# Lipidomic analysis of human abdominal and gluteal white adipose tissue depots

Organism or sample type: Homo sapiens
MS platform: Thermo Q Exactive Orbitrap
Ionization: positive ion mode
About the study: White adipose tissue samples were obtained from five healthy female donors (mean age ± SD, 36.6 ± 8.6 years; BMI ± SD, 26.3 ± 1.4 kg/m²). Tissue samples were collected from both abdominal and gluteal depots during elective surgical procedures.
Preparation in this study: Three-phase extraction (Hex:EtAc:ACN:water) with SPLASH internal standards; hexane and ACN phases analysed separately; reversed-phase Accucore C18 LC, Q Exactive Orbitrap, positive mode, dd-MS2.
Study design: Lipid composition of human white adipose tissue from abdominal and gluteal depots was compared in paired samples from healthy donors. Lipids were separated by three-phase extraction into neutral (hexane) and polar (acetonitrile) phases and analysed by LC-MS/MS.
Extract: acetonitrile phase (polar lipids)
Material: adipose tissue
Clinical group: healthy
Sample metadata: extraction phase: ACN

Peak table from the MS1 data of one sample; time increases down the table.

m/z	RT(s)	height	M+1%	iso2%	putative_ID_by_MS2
425.317	78	4.7e7	30	4	C27H41N2O2+
552.412	78	2.0e6	30	6
596.438	78	1.8e6	37	-
387.194	78	1.2e6	-	-
288.254	78	7.2e5	-	-
269.212	78	6.8e5	-	-
508.386	80	1.8e6	26	-
464.359	83	1.2e6	27	-
420.333	83	8.4e5	21	-
327.079	83	7.2e5	-	-
304.300	85	1.5e6	21	-	C21H38N [M]+
320.208	88	9.6e5	-	-
294.207	91	1.3e7	19	-	C17H28NO3+
322.238	91	9.0e6	21	-
277.181	91	1.6e6	-	-
365.137	91	1.1e6	-	-
388.213	94	9.1e5	-	-
346.332	99	1.9e6	21	-
302.306	102	3.2e7	20	2
358.202	102	1.3e7	23	-	C21H28NO4+
313.144	102	1.2e7	21	-
335.126	102	1.0e7	20	-
351.100	102	6.1e6	-	-
288.254	102	2.7e6	19	-	Lauryl diethanolamide, C16H33NO3 [M+H]+
256.300	102	8.2e5	-	-
346.313	102	6.2e5	-	-
672.387	104	1.3e6	-	-
677.342	104	8.2e5	-	-
258.280	110	3.3e6	19	-
608.392	110	8.0e5	-	-
301.142	112	1.5e7	17	-
279.160	112	8.8e6	18	-	C16H23O4+
324.217	112	3.8e6	20	-
267.173	112	3.2e6	-	-	C12H28O4P+
317.116	112	1.9e6	-	-
318.301	115	3.7e6	20	-
300.290	115	9.0e5	21	-
399.252	118	1.7e6	21	-	C18H40O7P+
332.332	128	6.5e5	26	-	C23H42N [M]+
288.254	131	6.0e5	-	-	C16H34NO3+
778.450	133	1.0e6	45	-
678.480	133	9.7e5	41	9
634.454	136	1.6e6	37	-	Nonoxynol-9, C33H60O10 [M+NH4]+
590.428	141	2.0e6	35	7
425.216	141	1.5e6	-	-
403.234	141	1.2e6	-	-
544.341	141	1.2e6	32	-	LPC 20:4, C28H50NO7P [M+H]+
448.292	141	8.6e5	-	-
546.402	144	2.6e6	31	-	C29H56NO8+
258.243	144	2.0e6	17	-	C15H32NO2+
502.375	147	2.6e6	29	-
520.341	149	2.8e6	27	4	LPC 18:2, C26H50NO7P [M+H]+
502.294	149	1.0e6	27	-
368.280	149	8.6e5	23	-	C21H38NO4+
688.522	149	8.0e5	37	10
458.349	152	2.4e6	30	-
398.234	155	3.6e6	26	-
414.322	155	1.6e6	25	-	C23H44NO5+
644.496	155	1.1e6	37	9
423.302	155	8.3e5	-	-
330.337	157	6.7e6	21	-	C20H44NO2+
600.470	157	1.5e6	35	8	C30H66NO10+
284.332	157	7.9e5	20	-
370.296	160	1.1e6	21	-	C21H40NO4+
396.312	160	8.1e5	24	-
343.204	160	7.5e5	-	-	C18H32O4P+
410.291	160	7.4e5	27	-
556.443	163	1.9e6	30	5
398.328	163	1.8e6	23	-
751.416	168	4.3e6	44	-
512.417	168	2.0e6	30	4	C26H58NO8+
356.353	168	1.2e6	28	-
746.460	171	6.0e6	43	12
468.391	171	2.6e6	27	5
774.491	171	1.7e6	49	13
767.388	171	1.2e6	45	-
286.311	171	8.1e5	-	-
448.416	171	6.1e5	35	-	C29H54NO2+
424.364	176	4.1e6	24	-	C22H50NO6+
556.443	176	1.8e6	35	-
730.465	179	1.9e7	46	12	C40H64N3O9+
735.420	179	9.7e6	44	12
751.393	179	5.4e6	45	-
758.496	179	5.2e6	50	-
402.359	179	1.0e6	28	-
746.564	179	6.8e5	41	-
702.538	181	9.8e5	40	11	C35H76NO12+
380.338	181	9.7e5	21	-
658.511	187	1.5e6	37	9	C33H72NO11+
530.349	189	2.6e7	34	6
502.318	189	2.2e7	32	6	C29H44NO6+
485.291	189	1.3e7	33	6	C29H41O6+
507.273	189	4.0e6	34	-
556.345	189	3.3e6	35	-
523.247	189	3.1e6	31	-
614.485	189	2.0e6	35	8
528.314	189	1.6e6	-	-
516.333	189	1.6e6	-	-
555.349	189	8.2e5	-	-
337.201	189	7.4e5	-	-	C19H29O5+
496.341	195	9.8e6	26	5	LPC 16:0, C24H50NO7P [M+H]+
570.459	195	2.6e6	30	6	C29H64NO9+
380.338	195	1.2e6	-	-
383.205	198	5.3e6	-	-
336.327	198	1.7e6	-	-	C22H42NO+
376.319	198	1.6e6	-	-
399.395	198	9.1e5	-	-
529.400	200	3.3e7	29	5	C32H53N2O4+
526.432	200	3.1e6	28	-
528.394	200	2.2e6	-	-
551.382	200	1.3e6	26	-
399.179	200	7.3e5	-	-
352.321	203	7.2e6	23	-	C22H42NO2+
733.383	203	3.2e6	49	-
374.303	203	2.9e6	-	-
522.356	203	2.3e6	29	-	LPC 18:1, C26H52NO7P [M+H]+
376.270	203	1.7e6	-	-	C19H38NO6+
397.379	203	1.6e6	-	-
319.285	203	8.3e5	-	-	Triethylene Glycol Monododecyl Ether, C18H38O4 [M+H]+
336.311	203	7.7e5	-	-
712.454	206	4.3e7	45	-
717.410	206	7.3e6	48	-
259.169	206	5.6e6	-	-
482.406	206	4.7e6	27	-
740.484	206	3.9e6	-	-
742.569	206	7.8e5	-	-
714.470	208	1.3e9	45	11
719.424	208	1.5e8	46	12
742.500	208	1.3e8	47	13
735.398	208	6.2e7	41	15
473.193	208	1.8e7	27	-
307.129	208	1.6e7	15	-
728.484	208	1.2e7	45	9
529.255	208	8.0e6	28	-
585.318	208	7.4e6	34	-
755.495	208	1.1e6	37	-
487.353	208	1.0e6	34	-
275.258	208	9.5e5	-	-
756.520	208	9.3e5	-	-
741.404	208	9.1e5	-	-
804.403	208	6.8e5	-	-
438.380	211	6.9e6	30	-
378.250	211	1.5e6	-	-
730.463	214	1.7e6	53	-
394.353	216	2.0e6	22	-	C21H48NO5+
654.333	216	1.2e6	43	-
672.527	216	7.0e5	37	-
315.253	219	7.7e5	-	-	Dibutyl sebacate, C18H34O4 [M+H]+
309.327	222	9.6e5	-	-
628.501	222	9.4e5	35	7
480.346	224	3.5e6	28	-	C24H51NO6P+
485.361	227	1.5e7	33	5
427.358	227	9.0e6	33	-
508.437	227	4.1e6	35	-
445.369	227	3.7e6	32	-	C29H49O3+
501.335	227	1.7e6	30	-
584.475	227	1.2e6	36	-
464.386	227	1.1e6	30	-
463.379	227	1.1e6	-	-
430.390	227	1.1e6	30	-	C25H52NO4+
440.411	230	3.5e6	31	-	C27H54NO3+
358.369	232	4.6e6	23	-
540.448	232	1.6e6	31	-
482.362	232	7.8e5	28	-	C24H53NO6P+
357.312	232	6.0e5	-	-	C20H41N2O3+
438.299	235	1.1e6	-	-	C21H45NO6P+
466.427	235	6.8e5	-	-	C29H56NO3+
404.302	238	1.7e7	23	-
409.257	238	7.6e6	23	-
432.333	238	6.1e6	25	-
271.191	238	3.5e6	-	-	C15H27O4+
425.231	238	2.8e6	-	-
496.422	238	2.3e6	29	5
452.396	243	4.1e6	27	4
515.291	246	3.7e6	26	-
263.009	246	7.5e5	-	-
314.342	246	6.0e5	-	-
300.290	251	2.8e6	20	-
408.369	251	1.2e6	25	-
430.390	254	1.5e6	28	-
384.208	254	1.1e6	-	-
399.179	257	6.9e5	-	-
554.178	259	1.1e6	47	32
383.205	265	5.5e6	-	-
515.291	265	4.9e6	25	-
406.281	265	3.1e6	-	-	C20H40NO7+
532.318	265	1.2e6	-	-
537.273	265	6.1e5	-	-
728.486	273	9.1e5	-	-
733.442	273	8.6e5	-	-
524.373	275	5.8e6	29	5	LPC 18:0, C26H54NO7P [M+H]+
692.311	281	2.8e6	32	-
697.266	281	9.3e5	-	-
720.342	281	7.2e5	-	-
482.326	283	7.9e5	-	-
407.284	283	6.7e5	-	-
499.485	289	7.7e5	33	-
449.304	291	1.2e6	38	-
717.460	291	8.2e5	-	-
738.389	291	7.3e5	-	-
362.299	297	1.4e6	44	-
902.397	297	9.3e5	-	-
723.590	299	6.9e5	41	-
340.285	302	3.1e6	43	-
679.563	302	9.2e5	42	-
807.478	302	6.3e5	-	-
725.522	310	7.3e5	72	-
692.310	313	2.4e6	-	-
703.509	313	9.8e5	69	-
697.266	313	8.8e5	-	-
468.442	315	1.4e6	30	-
681.496	315	1.2e6	70	-
466.331	315	7.3e5	-	-	C23H48NO6P [M+H]+
659.483	318	1.4e6	79	-
628.196	321	1.6e6	62	42
637.470	321	1.6e6	70	-
565.406	321	6.2e5	-	-	C40H53O2+
615.457	326	1.8e6	67	-
284.295	326	1.5e6	19	-
918.622	329	3.9e6	61	-
923.578	329	3.5e6	57	-
593.444	329	2.0e6	65	-
939.552	329	1.7e6	-	-
946.654	329	9.5e5	-	-
463.319	331	2.1e6	-	-
328.322	331	1.6e6	-	-
423.327	331	1.0e6	30	-	C29H43O2+
571.431	334	1.9e6	66	-
413.267	337	1.8e7	27	4
436.343	337	1.1e7	28	5	C26H46NO4+
429.241	337	3.7e6	27	6
540.428	337	2.5e6	34	-	C31H58NO6+
549.417	337	1.9e6	57	-
803.545	337	7.0e5	57	-
422.327	337	6.1e5	-	-	C25H44NO4+
527.404	339	1.5e6	58	-
391.285	342	2.4e7	26	-
361.223	342	4.4e6	21	-	Tributyl citrate, C18H32O7 [M+H]+
746.460	342	2.7e6	45	12
279.160	342	1.2e6	18	-	C16H23O4+
459.303	342	7.8e5	31	-
357.148	342	6.0e5	18	-
751.416	344	1.4e6	45	12
476.330	344	1.1e6	30	6
510.453	344	1.1e6	33	-
505.391	344	1.1e6	60	-
554.480	344	5.9e5	33	-
371.316	347	1.1e7	23	3	Di(2-ethylhexyl) adipate, C22H42O4 [M+H]+
416.374	347	4.7e6	25	-
388.343	347	1.5e6	23	-	C22H42O4 [M+NH4]+
483.378	347	7.9e5	63	-
774.492	347	6.4e5	-	-
393.299	350	6.7e6	26	-
409.273	350	6.8e5	-	-
451.320	352	4.1e7	26	4
473.302	352	2.0e7	26	4
496.378	352	1.5e7	27	5
489.276	352	1.7e6	-	-
499.297	352	1.0e6	-	-
482.362	352	9.8e5	-	-
522.374	352	9.2e5	-	-
504.362	358	1.0e6	33	6
934.643	366	2.0e6	61	-
955.572	366	1.0e6	70	-
939.598	366	7.7e5	67	-
368.426	371	3.5e6	29	4
702.216	374	1.7e6	66	46
354.301	379	1.5e6	42	-
441.299	384	1.9e6	27	5
464.375	387	1.0e6	32	6
713.463	390	2.1e6	-	-
718.418	390	1.5e6	-	-
565.406	390	9.0e5	42	-	C40H53O2+
734.392	390	8.2e5	49	-
419.317	392	1.9e6	29	4
259.170	392	1.8e6	19	-
712.454	392	7.8e5	-	-
639.366	392	6.6e5	44	-
696.436	392	6.2e5	36	-
503.330	395	1.7e6	33	-
548.388	395	8.6e5	-	-
312.327	408	9.0e5	21	-
338.342	416	3.9e6	24	-	FA 22:1 amide, C22H43NO [M+H]+
455.314	416	7.3e5	33	-
433.333	416	6.8e5	29	-
360.325	416	6.5e5	-	-
493.351	419	2.4e6	29	5
488.396	421	3.4e6	31	-
516.427	421	2.1e6	32	6	C29H54O6 [M+NH4]+
509.326	421	6.1e5	30	-
776.234	429	1.4e6	73	54
552.198	429	1.2e6	52	32
568.459	432	1.2e6	40	-	C33H62NO6+
253.180	435	8.4e5	-	-
492.406	443	2.0e6	34	6
469.330	445	4.9e6	32	5
447.348	445	3.4e6	28	-
485.304	445	1.1e6	33	6
469.366	459	3.8e6	37	-
429.374	459	2.7e6	37	7	C29H49O2+
448.392	459	8.8e5	34	-
449.362	459	8.3e5	29	-
540.428	486	7.2e5	35	-
516.427	491	7.0e6	33	6	C29H54O6 [M+NH4]+
521.383	491	5.8e6	32	6	C29H54O6 [M+Na]+
544.459	491	3.2e6	35	7	C31H58O6 [M+NH4]+
902.577	491	3.1e6	51	17	PI 38:5, C47H81O13P [M+NH4]+
876.561	491	2.5e6	50	15
537.357	491	2.0e6	30	7
850.253	491	1.1e6	80	67
907.533	491	7.0e5	49	-	C47H81O13P [M+Na]+
429.374	497	3.3e6	30	6	C29H49O2+
626.217	499	1.7e6	58	40
675.545	505	1.4e7	42	9	SM 32:1;O2, C37H75N2O6P [M+H]+
830.571	505	9.3e5	52	-
697.527	505	8.5e5	41	-	C37H75N2NaO6P+
678.508	505	6.2e5	45	-	PC 28:0, C36H72NO8P [M+H]+
704.524	507	1.3e6	42	10	PC 30:1, C38H74NO8P [M+H]+
754.540	507	8.6e5	47	-
553.391	510	2.0e6	34	5
531.409	510	1.5e6	33	4
701.561	513	2.6e7	43	10	SM 34:2;O2, C39H77N2O6P [M+H]+
760.514	513	2.4e6	45	10	PS 34:2, C40H74NO10P [M+H]+
723.542	513	1.9e6	43	10	C39H77N2NaO6P+
955.759	515	2.6e6	64	22
950.804	515	1.9e6	61	22
933.777	515	8.9e5	63	19
730.540	521	5.4e6	43	11	C40H77NO8P+
806.571	523	3.7e6	54	15	C46H81NO8P+
786.529	529	7.1e5	48	9	PS 36:3, C42H76NO10P [M+H]+
759.590	534	1.5e6	44	12
570.549	534	7.2e5	39	-
782.570	539	7.8e6	47	13
780.555	539	6.9e6	48	-	C44H78NO8P [M+H]+
430.915	542	6.0e5	-	-
689.561	547	9.1e6	42	10
711.542	547	6.7e5	33	-
718.540	550	8.7e5	44	10
768.555	550	7.7e5	52	-
756.555	553	8.0e6	47	13
924.272	553	9.3e5	80	69
301.142	553	6.0e5	19	-
836.545	555	2.3e6	54	16	PS 40:6, C46H78NO10P [M+H]+
904.592	563	2.7e7	52	16
909.547	563	6.5e6	49	16
744.555	563	6.0e6	46	14	C41H78NO8P [M+H]+
627.536	563	5.7e6	42	10
887.566	563	5.0e6	53	15
931.529	563	2.4e6	48	15
832.586	563	2.0e6	55	-	PC 40:7, C48H82NO8P [M+H]+
778.537	563	1.0e6	53	-	C42H78NO8P [M+Na]+
766.536	563	8.5e5	45	-
999.517	563	6.2e5	56	-
544.458	566	1.2e7	33	6	C31H58O6 [M+NH4]+
806.570	566	1.0e7	52	-	PC 38:6, C46H80NO8P [M+H]+
549.414	566	8.7e6	34	7	C31H58O6 [M+Na]+
572.489	566	4.3e6	36	7
828.552	566	1.2e6	46	-
355.285	566	8.2e5	21	-
565.388	569	2.6e6	34	8
790.576	569	2.3e6	51	-	PC O-38:7, C46H80NO7P [M+H]+
569.382	569	1.3e6	35	-
547.400	569	1.1e6	39	-
764.560	571	1.1e7	48	-	PC O-36:6, C44H78NO7P [M+H]+
762.529	571	4.2e6	48	-	C40H77NO10P+
700.236	571	1.5e6	67	48
786.542	571	8.6e5	51	-
784.512	571	8.0e5	46	-
812.545	574	4.6e6	50	14
536.167	577	1.1e6	49	30
838.561	577	8.7e5	55	-
834.527	577	8.4e5	48	-
793.593	582	1.1e6	30	-
752.559	582	1.0e6	-	-	C43H79NO7P+
808.585	585	3.0e7	49	-
706.539	585	2.5e7	44	10	PC 30:0, C38H76NO8P [M+H]+
740.559	585	7.2e6	37	-	PC O-34:4, C42H78NO7P [M+H]+
830.567	585	4.9e6	56	-
728.520	585	4.1e6	48	-
764.524	585	1.4e6	37	-	C43H75NO8P+
703.576	588	2.4e8	44	10
782.570	588	1.4e8	50	-
732.554	588	8.1e7	44	11
725.558	588	4.5e7	44	10
788.544	588	2.2e7	49	12	C42H79NO10P+
804.552	588	2.1e7	51	-
738.647	588	1.7e7	41	12
754.536	588	1.2e7	47	-
810.527	588	3.9e6	44	-	C42H78NNaO10P+
793.545	588	3.2e6	42	10
760.629	588	2.9e6	46	12
872.539	588	2.0e6	46	-
765.055	588	1.9e6	-	-
726.059	588	1.8e6	-	-
820.526	588	1.6e6	62	94
729.570	588	1.2e6	-	-
740.046	588	1.2e6	40	-
832.508	588	9.9e5	53	-
742.534	588	9.3e5	33	-
770.511	588	9.1e5	56	16
